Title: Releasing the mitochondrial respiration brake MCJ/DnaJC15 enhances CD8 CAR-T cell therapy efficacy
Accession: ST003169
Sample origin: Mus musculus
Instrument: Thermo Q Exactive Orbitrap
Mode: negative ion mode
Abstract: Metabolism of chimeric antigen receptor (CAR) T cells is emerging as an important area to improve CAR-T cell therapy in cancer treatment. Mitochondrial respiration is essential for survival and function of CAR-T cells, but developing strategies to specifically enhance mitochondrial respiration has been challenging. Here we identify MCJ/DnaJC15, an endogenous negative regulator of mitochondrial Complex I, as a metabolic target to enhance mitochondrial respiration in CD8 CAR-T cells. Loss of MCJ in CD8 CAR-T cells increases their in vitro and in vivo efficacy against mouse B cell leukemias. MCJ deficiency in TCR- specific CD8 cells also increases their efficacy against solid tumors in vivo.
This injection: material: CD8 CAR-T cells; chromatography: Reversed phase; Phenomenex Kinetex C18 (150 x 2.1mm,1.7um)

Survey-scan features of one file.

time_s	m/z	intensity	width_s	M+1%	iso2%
104	355.073	3.4e5	1	-	-
104	559.742	2.0e5	1	48	-
104	327.062	1.9e5	1	-	-
104	373.084	9.4e4	1	-	-
104	642.293	8.2e4	1	-	-
105	241.085	4.3e5	1	-	-
105	229.108	3.2e5	8	12	-
105	351.102	2.4e5	1	-	-
105	526.166	1.5e5	1	-	-
105	229.135	1.3e5	1	-	-
105	414.154	8.5e4	1	-	-
105	787.853	4.5e5	1	85	-
105	179.035	1.7e5	1	-	-
105	196.025	1.5e5	1	-	-
105	215.002	8.2e4	1	-	-
105	285.098	7.3e4	4	-	-
105	188.101	6.2e4	2	-	-
105	468.164	4.9e4	2	-	-
105	145.087	3.7e5	3	9	-
105	340.117	2.8e5	1	-	-
105	237.077	2.2e5	2	-	-
105	175.098	1.7e5	2	-	-
105	106.041	1.7e5	4	-	-
105	109.041	1.1e5	6	-	-
105	173.082	9.8e4	10	-	-
105	422.122	8.5e4	2	-	-
105	426.154	7.1e4	1	-	-
105	315.109	7.1e4	4	-	-
105	365.182	6.8e4	2	-	-
105	345.119	6.0e4	3	-	-
105	91.030	5.7e4	4	-	-
105	281.103	4.9e4	2	-	-
105	247.119	3.0e5	2	13	-
105	143.071	3.0e5	2	-	-
105	274.112	1.8e5	1	-	-
105	277.129	1.4e5	8	-	-
105	283.082	1.2e5	1	-	-
105	271.070	7.8e4	1	-	-
105	513.155	6.4e4	1	-	-
106	219.124	2.7e5	2	-	-
106	188.952	1.6e5	1	-	-
106	200.020	1.2e5	1	-	-
106	396.143	1.1e5	2	-	-
106	451.220	1.0e5	1	-	-
106	508.122	1.0e5	1	-	-
106	190.949	9.9e4	1	-	-
106	341.124	7.5e4	4	-	-
106	311.114	7.4e4	4	-	-
106	215.012	6.0e4	2	-	-
106	428.169	5.3e4	2	-	-
106	171.066	1.3e5	16	-	-
106	267.091	8.6e4	2	-	-
106	193.051	8.0e4	1	-	-
106	243.171	6.6e4	1	-	-
106	317.114	6.5e4	1	-	-
106	403.161	5.5e4	4	-	-
106	371.059	4.6e5	2	-	-
106	199.098	4.6e5	3	12	-
106	217.108	3.8e5	4	16	-
106	182.010	3.8e5	2	-	-
106	187.007	3.3e5	1	-	-
106	426.966	1.3e5	1	-	-
106	394.127	1.1e5	3	-	-
106	311.067	9.3e4	1	-	-
106	375.031	8.3e4	1	-	-
106	385.150	7.6e4	4	-	-
106	309.102	7.6e4	1	-	-
106	460.176	5.6e4	1	-	-
107	178.067	4.4e5	2	-	-
107	375.166	3.2e5	2	-	-
107	357.141	1.1e5	2	-	-
107	360.239	6.0e4	1	-	-
107	185.075	4.5e5	2	14	-
107	401.079	2.0e5	2	-	-
107	197.082	1.6e5	11	-	-
107	433.017	1.0e5	1	-	-
107	325.129	9.2e4	3	-	-
107	408.143	8.7e4	2	-	-
107	415.094	7.7e4	1	-	-
107	74.007	7.4e4	1	-	-
107	447.187	5.5e4	2	-	-
107	197.155	3.1e5	2	-	-
107	200.129	1.7e5	2	-	-
107	125.097	1.5e5	2	-	-
107	239.092	1.4e5	4	-	-
107	296.045	1.2e5	2	-	-
107	371.157	1.0e5	1	-	-
107	337.166	8.1e4	3	-	-
107	355.140	6.9e4	5	-	-
107	209.095	6.2e4	1	-	-
107	366.132	5.8e4	1	-	-
107	450.153	5.4e4	2	-	-
107	211.061	5.3e4	2	-	-
107	83.050	5.1e4	3	-	-
107	341.161	3.5e5	2	-	-
107	275.150	3.3e5	9	19	21
107	295.123	2.5e5	2	-	-
107	483.170	2.2e5	2	-	-
107	445.208	2.0e5	4	-	-
107	235.170	1.1e5	2	-	-
107	475.219	1.0e5	4	-	-
107	357.239	9.6e4	1	-	-
107	517.286	8.9e4	1	-	-
107	385.173	8.6e4	2	-	-
107	369.156	8.2e4	4	-	-
107	427.197	8.0e4	4	-	-
107	277.108	7.8e4	3	-	-
107	573.177	7.7e4	1	-	-
107	443.193	7.5e4	3	-	-
107	399.166	7.0e4	4	-	-
107	383.171	6.9e4	3	-	-
107	311.127	6.7e4	2	-	-
107	461.203	6.6e4	3	-	-
107	217.145	6.4e4	4	-	-
107	309.134	6.2e4	2	-	-
107	491.250	5.8e4	2	-	-
107	448.227	5.8e4	1	-	-
107	503.271	5.7e4	1	-	-
107	519.245	5.6e4	1	-	-
107	367.176	5.3e4	1	-	-
107	127.076	5.2e4	2	-	-
107	216.096	5.1e4	2	-	-
108	255.124	3.7e5	8	-	-
108	236.096	1.9e5	2	-	-
108	101.061	1.5e5	15	-	-
108	177.056	1.0e5	2	-	-
108	181.123	9.7e4	3	-	-
108	218.986	8.9e4	2	-	-
108	413.182	8.0e4	4	-	-
108	471.224	7.9e4	3	-	-
108	235.065	7.9e4	2	-	-
108	323.113	7.0e4	2	-	-
108	441.213	6.2e4	3	-	-
108	459.187	6.0e4	4	-	-
108	271.166	5.6e4	2	-	-
108	184.106	5.1e4	2	-	-
108	429.177	5.0e4	5	-	-
108	231.124	4.3e5	2	-	-
108	129.129	3.5e5	2	-	-
108	297.147	3.1e5	2	-	-
108	193.090	2.8e5	2	-	-
108	135.045	2.7e5	2	-	-
108	234.064	2.6e5	2	-	-
108	514.285	2.1e5	2	-	-
108	483.152	1.8e5	2	-	-
108	464.302	1.8e5	2	-	-
108	298.130	1.6e5	3	-	-
108	263.114	1.4e5	3	-	-
108	368.148	1.3e5	2	-	-
108	203.129	1.3e5	3	-	-
108	503.214	1.2e5	2	-	-
108	242.070	1.1e5	2	-	-
108	404.201	9.6e4	2	-	-
108	214.108	9.6e4	1	-	-
108	210.041	9.0e4	2	-	-
108	217.010	8.5e4	2	-	-
108	263.150	7.1e4	3	-	-
108	195.139	6.7e4	1	-	-
108	191.071	6.4e4	4	-	-
108	148.040	5.5e4	3	-	-
108	263.092	5.0e4	2	-	-
108	213.113	5.3e5	3	17	-
108	201.077	5.1e5	4	-	-
108	197.020	3.6e5	2	-	-
108	127.113	2.9e5	2	-	-
108	247.072	2.2e5	2	-	-
108	397.187	9.1e4	6	-	-
108	205.145	8.8e4	2	-	-
108	461.167	8.5e4	2	-	-
108	381.132	6.5e4	2	-	-
108	501.271	5.6e4	4	-	-
108	269.139	3.2e5	13	-	-
108	205.087	2.8e5	3	-	-
108	519.149	2.2e5	2	29	-
108	268.983	1.9e5	2	-	-
108	189.067	1.6e5	2	-	-
108	511.183	1.5e5	2	-	-
108	312.973	1.4e5	2	-	-
108	235.137	1.3e5	2	-	-
108	307.121	1.1e5	4	-	-
108	179.071	1.1e5	7	-	-
108	323.090	1.0e5	3	-	-
108	301.072	1.0e5	2	-	-
108	351.145	8.8e4	2	-	-
108	517.229	8.8e4	4	-	-
108	505.266	8.1e4	2	-	-
108	350.109	8.0e4	2	-	-
108	262.976	7.6e4	2	-	-
108	457.208	7.2e4	4	-	-
108	485.239	7.0e4	2	-	-
108	408.151	6.8e4	2	-	-
108	473.203	5.6e4	4	-	-
108	364.125	5.4e4	2	-	-
108	335.135	5.4e4	4	-	-
109	167.108	4.3e5	2	-	-
109	273.127	3.3e5	2	29	-
109	214.145	2.5e5	2	-	-
109	262.096	1.6e5	2	-	-
109	231.160	1.2e5	4	-	-
109	385.223	9.1e4	6	-	-
